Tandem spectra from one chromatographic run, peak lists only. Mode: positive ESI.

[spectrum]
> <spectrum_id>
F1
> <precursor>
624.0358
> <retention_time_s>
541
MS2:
477.992		4
540.006		14
558.019		5
622.029		100

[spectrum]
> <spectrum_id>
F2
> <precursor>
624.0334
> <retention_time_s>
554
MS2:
393.969		5
475.990		4
477.988		7
540.005		15
558.019		5
622.030		100

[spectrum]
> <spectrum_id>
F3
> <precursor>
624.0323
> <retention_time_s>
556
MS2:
393.971		5
475.993		6
477.989		5
540.006		17
558.015		5
622.030		100

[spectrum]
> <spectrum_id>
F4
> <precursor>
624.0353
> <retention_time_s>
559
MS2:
393.970		4
455.987		4
475.992		5
477.989		5
540.004		11
558.015		5
622.029		100

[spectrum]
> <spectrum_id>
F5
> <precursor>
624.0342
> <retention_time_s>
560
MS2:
393.969		5
477.990		7
540.005		17
558.016		7
622.030		100

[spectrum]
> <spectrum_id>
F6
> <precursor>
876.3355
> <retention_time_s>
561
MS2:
111.043		12
118.897		12
128.096		14
129.053		26
146.081		16
153.080		10
188.091		100
189.094		19
204.087		22
213.070		10
220.097		10
253.098		10
272.138		10
298.135		14
316.138		14
334.143		10
350.145		16
351.157		11
475.007		10
492.181		10
495.485		12
673.461		13

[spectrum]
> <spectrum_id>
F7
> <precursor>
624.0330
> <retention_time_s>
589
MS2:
393.971		5
477.989		8
540.006		16
558.014		5
622.030		100

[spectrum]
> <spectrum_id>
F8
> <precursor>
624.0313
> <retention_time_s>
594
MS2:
393.971		5
413.978		4
475.994		4
477.990		8
540.007		15
558.015		5
622.030		100

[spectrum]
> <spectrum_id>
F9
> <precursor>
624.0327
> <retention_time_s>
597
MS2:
477.990		6
540.006		17
558.018		5
622.030		100

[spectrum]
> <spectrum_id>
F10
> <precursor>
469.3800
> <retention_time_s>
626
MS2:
109.100		7
133.104		9
172.020		7
184.978		7
185.966		7
195.922		8
203.029		11
221.018		7
244.162		7
247.065		8
250.061		8
265.169		7
269.091		8
271.093		8
273.258		7
287.177		10
306.282		8
349.194		7
460.716		7
466.528		15
467.356		11
469.383		100

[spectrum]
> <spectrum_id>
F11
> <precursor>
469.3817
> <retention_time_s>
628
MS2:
118.976		8
179.004		7
182.996		9
191.108		7
199.033		7
203.024		10
207.078		8
230.910		8
231.808		9
231.966		8
241.069		7
287.168		9
299.117		7
301.124		8
309.138		8
319.744		8
341.212		11
381.227		8
396.292		8
453.842		8
466.523		14
469.385		100

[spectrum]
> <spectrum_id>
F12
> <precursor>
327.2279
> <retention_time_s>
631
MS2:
109.102		11
117.092		11
133.125		11
145.019		12
149.024		13
149.136		12
158.158		12
183.112		11
188.155		11
203.160		13
204.853		11
210.115		13
214.014		11
226.171		12
232.123		11
234.087		12
240.878		12
241.121		13
249.260		12
254.881		11
325.211		44
327.227		100

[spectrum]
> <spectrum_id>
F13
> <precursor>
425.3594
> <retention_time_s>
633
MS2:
116.985		16
128.983		10
158.993		14
167.057		11
169.014		9
170.997		12
173.010		14
174.989		24
176.983		10
181.052		11
184.983		14
185.017		12
189.004		14
189.026		10
199.030		13
201.045		13
203.018		10
259.173		11
324.325		39
325.324		14
359.205		26
425.360		100

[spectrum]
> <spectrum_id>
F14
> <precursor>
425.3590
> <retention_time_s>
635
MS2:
147.011		8
153.021		9
154.988		10
157.016		9
158.992		21
160.988		12
170.996		12
172.989		8
174.991		14
176.985		10
177.002		9
185.010		12
186.973		9
187.006		13
189.009		11
199.018		10
213.048		9
215.010		8
324.326		68
341.199		11
377.219		12
425.359		100

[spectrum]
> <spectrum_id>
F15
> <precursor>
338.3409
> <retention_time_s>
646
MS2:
91.055		24
95.095		15
111.117		14
121.111		15
123.046		15
123.117		14
132.999		13
133.070		15
140.898		16
145.064		15
166.140		15
171.003		13
177.163		14
183.109		14
185.192		13
189.135		13
199.025		13
226.862		14
240.104		16
284.293		20
323.115		16
338.342		100

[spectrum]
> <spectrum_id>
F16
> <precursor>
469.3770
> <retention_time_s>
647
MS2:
104.971		18
127.979		7
140.067		8
160.989		8
169.118		12
189.006		10
190.998		13
203.031		17
211.058		8
219.083		9
254.249		20
270.241		9
282.288		7
285.287		7
287.173		44
339.183		9
466.533		21
466.652		8
467.302		7
467.355		8
467.537		19
469.380		100

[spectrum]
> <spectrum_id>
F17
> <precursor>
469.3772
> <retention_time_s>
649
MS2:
104.971		16
140.072		15
157.112		9
167.036		10
170.995		10
199.073		10
201.024		9
203.033		39
237.102		8
242.218		9
254.247		17
270.243		9
287.173		70
288.181		14
298.285		9
306.147		10
340.170		9
363.199		8
466.532		34
467.358		17
467.539		17
469.377		100

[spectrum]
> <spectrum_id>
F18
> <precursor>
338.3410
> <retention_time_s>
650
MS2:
93.073		5
97.065		5
102.093		4
109.100		4
121.105		5
123.084		5
126.092		4
135.870		5
142.120		4
154.067		4
167.110		5
168.060		6
170.159		5
184.173		4
191.171		4
200.135		5
203.185		6
276.236		4
284.296		20
291.140		4
296.336		4
338.342		100

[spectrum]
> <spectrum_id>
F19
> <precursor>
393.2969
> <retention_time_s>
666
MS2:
116.971		9
130.998		10
142.999		7
149.023		100
150.028		11
158.998		9
168.034		7
170.994		13
173.010		16
174.989		33
176.125		8
177.003		16
181.049		9
184.988		17
185.008		8
185.028		8
189.004		10
199.002		13
313.167		11
349.193		10
367.202		8
391.288		8

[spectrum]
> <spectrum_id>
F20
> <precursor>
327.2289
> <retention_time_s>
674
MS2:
115.964		25
118.962		13
192.876		11
194.871		10
202.873		16
210.884		13
215.892		13
220.869		17
228.898		15
229.893		10
233.897		21
235.894		12
238.880		13
243.888		14
245.875		11
247.028		10
248.984		14
251.912		12
252.905		10
256.888		11
261.899		19
327.230		100

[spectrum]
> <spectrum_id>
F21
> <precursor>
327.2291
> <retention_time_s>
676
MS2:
115.963		21
116.973		13
189.010		17
210.883		22
212.879		15
215.887		23
216.891		15
217.887		32
220.874		35
222.867		15
228.890		22
230.879		24
230.953		14
233.898		36
235.898		21
238.879		40
240.883		20
243.883		51
245.879		21
251.911		16
261.897		38
327.228		100

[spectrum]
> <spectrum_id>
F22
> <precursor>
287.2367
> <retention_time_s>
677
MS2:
105.067		30
115.964		100
117.959		35
119.088		30
133.973		29
187.870		30
192.872		51
194.869		81
202.867		53
204.864		56
210.882		83
212.879		73
215.889		44
220.869		56
228.896		64
230.866		46
230.894		61
232.858		37
232.886		44
233.899		93
235.892		32
251.909		34

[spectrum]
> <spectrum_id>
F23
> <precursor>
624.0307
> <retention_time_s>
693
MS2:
393.971		6
477.991		7
540.003		15
558.015		6
622.029		100

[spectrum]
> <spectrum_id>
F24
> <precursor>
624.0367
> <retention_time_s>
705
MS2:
393.969		5
413.977		4
477.988		8
540.006		16
558.017		6
622.029		100

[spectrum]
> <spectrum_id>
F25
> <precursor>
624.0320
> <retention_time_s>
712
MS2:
477.987		6
540.007		12
558.015		5
622.030		100

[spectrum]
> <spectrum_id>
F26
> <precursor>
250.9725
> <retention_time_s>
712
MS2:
86.897		10
97.992		21
99.985		17
102.936		11
113.961		21
115.959		100
116.958		20
117.077		11
124.087		10
133.969		32
142.080		13
149.104		12
152.989		10
158.971		11
168.916		11
170.952		18
184.938		10
186.981		10
187.937		12
211.943		14
211.984		18
219.083		12

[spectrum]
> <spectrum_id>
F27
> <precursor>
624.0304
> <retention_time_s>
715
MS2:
475.994		5
477.990		9
540.006		16
558.018		5
622.029		100

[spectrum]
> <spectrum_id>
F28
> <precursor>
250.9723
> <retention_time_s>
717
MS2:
97.008		5
97.992		8
100.990		4
113.963		15
114.971		4
115.959		100
116.003		6
116.963		4
117.961		13
118.958		5
131.972		9
133.969		24
140.010		5
141.013		5
144.916		4
156.990		4
166.979		5
184.927		5
185.005		4
191.026		5
205.915		4
234.875		4

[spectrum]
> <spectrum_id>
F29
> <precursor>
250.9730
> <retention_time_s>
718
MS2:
99.986		7
112.963		6
113.964		20
114.966		7
115.959		100
116.958		7
117.997		6
128.900		12
132.958		6
133.881		6
133.969		52
137.006		6
140.931		6
168.060		7
169.871		7
170.960		7
191.081		7
194.941		7
206.889		11
206.929		7
226.902		8
227.954		6

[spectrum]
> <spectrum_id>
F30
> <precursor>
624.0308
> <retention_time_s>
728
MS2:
393.969		5
455.987		5
477.988		8
540.005		16
558.017		7
622.030		100

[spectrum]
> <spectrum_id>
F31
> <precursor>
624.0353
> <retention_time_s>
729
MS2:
477.988		6
540.005		17
558.015		5
622.029		100

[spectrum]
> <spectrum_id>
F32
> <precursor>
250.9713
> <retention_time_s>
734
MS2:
51.002		7
98.921		6
98.984		8
113.963		9
115.960		100
116.960		9
117.959		13
118.999		6
131.975		13
133.970		38
135.973		7
147.937		7
154.023		7
167.013		7
169.012		6
188.972		7
192.998		7
196.931		7
207.923		8
226.896		6
227.099		6
228.038		6

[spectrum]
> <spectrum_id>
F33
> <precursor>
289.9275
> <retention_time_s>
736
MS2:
107.086		9
113.963		21
115.958		100
117.073		7
128.893		7
133.969		23
134.967		7
145.100		8
149.010		7
153.964		7
175.911		7
181.049		7
182.857		7
185.889		7
190.872		12
190.898		12
208.884		11
210.917		10
222.883		7
230.910		8
251.229		8
269.107		8

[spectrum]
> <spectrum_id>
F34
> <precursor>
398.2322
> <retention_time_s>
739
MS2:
113.962		27
115.960		100
133.969		53
141.956		21
174.995		20
176.877		28
192.867		32
210.877		33
220.861		40
222.901		23
227.931		19
228.887		43
238.871		75
245.934		18
256.884		72
269.931		25
316.977		22
331.950		22
337.199		23
353.956		19
355.190		21
373.965		23

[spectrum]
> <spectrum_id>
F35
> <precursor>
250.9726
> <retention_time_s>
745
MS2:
109.966		8
113.962		21
113.985		8
114.964		9
115.959		100
117.960		15
124.974		7
131.053		9
133.970		28
152.002		7
163.131		9
170.956		8
178.948		8
180.037		8
185.925		15
187.191		8
193.031		8
204.142		9
206.913		9
224.933		7
228.924		10
230.962		9

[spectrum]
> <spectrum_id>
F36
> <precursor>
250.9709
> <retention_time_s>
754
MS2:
97.990		12
99.990		11
100.958		11
113.960		13
115.959		100
116.898		12
117.960		19
118.968		12
118.997		10
133.970		33
138.967		11
167.918		10
170.969		10
178.920		10
182.916		10
200.914		11
208.941		11
209.994		11
211.975		11
214.899		10
215.089		14
229.995		13

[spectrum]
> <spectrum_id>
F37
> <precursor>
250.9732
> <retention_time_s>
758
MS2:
113.967		10
114.949		10
115.959		100
118.914		10
124.096		12
131.977		11
133.971		47
136.943		11
137.059		11
143.963		11
150.938		11
152.941		12
152.994		10
154.013		11
170.952		11
175.901		11
189.094		10
190.935		15
203.938		17
205.012		11
210.926		11
211.064		10

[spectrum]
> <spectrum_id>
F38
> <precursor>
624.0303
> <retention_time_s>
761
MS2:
393.970		5
477.990		4
540.005		14
558.018		5
622.029		100
624.027		4

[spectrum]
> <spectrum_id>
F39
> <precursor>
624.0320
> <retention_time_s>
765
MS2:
413.977		4
477.988		7
540.005		15
558.019		5
622.029		100

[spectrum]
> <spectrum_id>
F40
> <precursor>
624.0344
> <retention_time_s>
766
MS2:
477.992		7
540.006		13
558.018		5
622.029		100

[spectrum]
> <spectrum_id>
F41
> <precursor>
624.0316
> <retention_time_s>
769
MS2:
393.969		6
475.994		5
477.988		6
540.004		15
558.017		5
622.029		100

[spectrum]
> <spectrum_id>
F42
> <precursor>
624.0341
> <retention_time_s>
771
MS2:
393.967		4
475.995		4
477.989		5
540.007		15
558.016		4
622.029		100

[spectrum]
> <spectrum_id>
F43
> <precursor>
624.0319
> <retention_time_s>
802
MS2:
455.986		4
475.993		4
477.988		5
540.006		15
558.013		5
622.029		100

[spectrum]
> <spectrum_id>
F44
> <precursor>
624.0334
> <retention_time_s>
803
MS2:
477.988		6
540.005		16
558.017		5
622.030		100
624.034		5

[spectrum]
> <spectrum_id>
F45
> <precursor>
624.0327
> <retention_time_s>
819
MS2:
477.987		8
540.007		16
558.015		5
622.030		100
624.030		5

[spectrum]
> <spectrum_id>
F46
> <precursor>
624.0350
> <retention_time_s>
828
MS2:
393.969		4
475.994		4
477.991		6
540.006		16
558.017		5
622.030		100

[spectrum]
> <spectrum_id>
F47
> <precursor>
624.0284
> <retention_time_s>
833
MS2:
393.969		6
475.993		5
477.989		7
540.003		15
558.017		7
622.029		100

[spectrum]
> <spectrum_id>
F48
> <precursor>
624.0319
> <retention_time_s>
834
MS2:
477.986		6
540.007		12
558.014		6
622.029		100

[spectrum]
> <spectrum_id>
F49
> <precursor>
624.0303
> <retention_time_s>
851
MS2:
477.987		7
540.005		17
558.014		6
622.030		100

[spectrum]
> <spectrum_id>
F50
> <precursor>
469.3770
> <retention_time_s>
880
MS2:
97.067		7
104.969		7
139.084		7
145.105		6
157.002		6
184.993		6
189.028		6
194.994		7
196.933		6
204.241		8
219.033		7
220.858		6
233.151		6
263.098		6
285.141		6
287.173		49
319.061		6
327.158		6
335.199		6
424.405		6
443.539		7
469.380		100

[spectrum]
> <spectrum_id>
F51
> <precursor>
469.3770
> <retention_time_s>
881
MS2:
104.974		15
127.004		9
150.023		10
159.112		8
189.010		8
193.017		8
235.942		9
265.973		8
287.172		59
288.177		21
298.361		8
300.879		9
315.175		9
320.996		9
327.230		10
340.177		8
346.894		9
365.025		9
434.004		9
467.343		12
467.383		8
469.377		100

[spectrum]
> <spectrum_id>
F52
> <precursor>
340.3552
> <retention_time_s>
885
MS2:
66.011		9
102.088		22
116.104		8
137.106		11
145.100		9
149.041		9
149.133		8
170.151		9
171.122		10
172.179		9
197.134		9
198.972		9
204.887		9
225.998		10
234.290		9
240.270		10
254.189		8
279.210		9
297.160		8
300.190		9
301.140		10
340.354		100

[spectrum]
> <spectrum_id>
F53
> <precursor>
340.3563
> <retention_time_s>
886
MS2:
97.102		6
100.074		7
102.089		15
119.109		8
125.063		7
130.994		7
139.108		7
147.121		8
159.113		8
163.067		6
212.148		8
216.993		6
233.187		6
256.254		9
284.279		8
287.060		7
297.146		6
298.313		6
301.179		6
312.340		6
338.337		15
340.356		100

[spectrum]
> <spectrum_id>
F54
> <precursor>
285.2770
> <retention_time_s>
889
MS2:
93.072		51
105.070		70
117.961		51
133.105		100
135.081		53
143.083		54
157.101		95
159.117		74
163.148		51
173.130		59
177.128		58
183.117		54
187.112		53
192.871		53
215.172		56
215.884		49
229.195		52
230.873		51
241.199		49
267.212		50
268.177		53
283.200		60

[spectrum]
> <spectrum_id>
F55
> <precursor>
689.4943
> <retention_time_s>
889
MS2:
109.103		12
155.109		7
173.130		7
181.063		7
195.100		7
277.258		7
313.166		7
321.241		11
351.251		13
377.175		8
392.360		7
405.225		15
424.802		7
496.401		9
505.043		7
517.385		29
518.389		9
542.360		7
633.235		8
658.910		8
687.484		9
689.496		100

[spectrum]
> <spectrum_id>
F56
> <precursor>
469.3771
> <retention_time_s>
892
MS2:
104.970		27
140.070		13
152.996		12
162.998		7
170.993		8
171.013		8
175.006		6
184.042		10
185.011		9
189.004		9
191.001		7
199.000		11
201.023		12
205.012		7
209.079		8
217.035		7
287.173		89
288.169		19
318.323		6
341.178		9
367.032		9
469.377		100

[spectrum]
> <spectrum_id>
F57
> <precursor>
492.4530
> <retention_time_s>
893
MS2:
95.088		67
133.087		55
171.005		58
171.033		68
171.117		66
177.168		55
187.036		67
189.206		57
223.150		70
223.765		57
244.948		56
252.149		62
267.189		62
270.309		74
287.178		61
298.343		65
351.245		57
361.169		67
404.705		60
406.691		57
433.350		100
471.296		63

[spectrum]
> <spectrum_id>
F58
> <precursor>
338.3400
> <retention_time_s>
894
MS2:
98.108		31
102.091		50
107.085		38
119.048		34
121.098		31
123.117		32
128.064		34
131.084		29
133.109		33
135.109		31
139.070		32
147.120		30
163.158		34
170.145		30
182.166		31
191.173		37
193.064		34
200.196		39
215.184		36
271.204		30
296.239		37
338.335		100

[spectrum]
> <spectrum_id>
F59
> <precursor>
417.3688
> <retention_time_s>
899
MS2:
95.086		7
107.083		17
119.085		17
121.100		8
140.982		9
145.100		10
149.023		100
150.029		8
161.136		8
171.135		8
178.964		8
191.017		8
206.015		11
213.174		9
219.023		9
268.028		8
302.144		9
317.079		8
317.168		9
400.251		8
409.365		8
417.365		39

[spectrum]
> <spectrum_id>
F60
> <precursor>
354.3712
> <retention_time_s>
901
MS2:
115.055		13
123.119		13
148.084		33
156.138		17
166.056		13
184.994		13
201.202		13
211.020		13
211.120		15
214.881		14
218.868		13
221.165		13
257.783		15
267.089		13
284.292		56
285.289		13
298.319		14
313.360		15
315.219		13
324.330		15
352.355		100
354.372		95

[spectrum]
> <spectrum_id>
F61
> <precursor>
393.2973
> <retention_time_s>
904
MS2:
98.972		13
135.979		9
149.023		100
150.024		24
153.023		12
155.036		11
158.997		13
159.120		10
160.917		9
167.032		10
170.996		11
173.010		12
174.988		26
177.004		12
181.022		11
181.063		10
184.986		17
185.010		11
189.003		18
199.006		9
313.165		12
329.163		13

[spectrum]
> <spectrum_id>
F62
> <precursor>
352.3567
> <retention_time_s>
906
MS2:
98.108		10
100.075		14
102.089		10
115.976		12
117.070		11
117.962		10
134.970		10
138.062		14
140.106		10
143.088		12
149.000		10
149.131		11
165.127		10
178.130		12
184.065		11
189.050		11
221.192		11
241.047		10
273.165		11
327.183		10
349.217		13
352.356		100

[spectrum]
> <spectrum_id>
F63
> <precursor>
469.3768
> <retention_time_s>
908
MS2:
77.060		4
96.088		4
107.089		4
140.982		3
155.053		3
166.020		4
168.075		4
177.157		4
187.035		4
196.855		4
200.841		4
210.132		4
287.174		67
288.172		9
289.171		5
339.180		6
342.402		4
356.679		4
447.184		4
466.537		4
467.363		6
469.374		100

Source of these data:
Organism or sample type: Homo sapiens
MS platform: maXis
Study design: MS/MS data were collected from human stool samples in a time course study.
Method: maXis instrument, MS/MS
Material: stool
Project: Human Stool Study from Human Stool
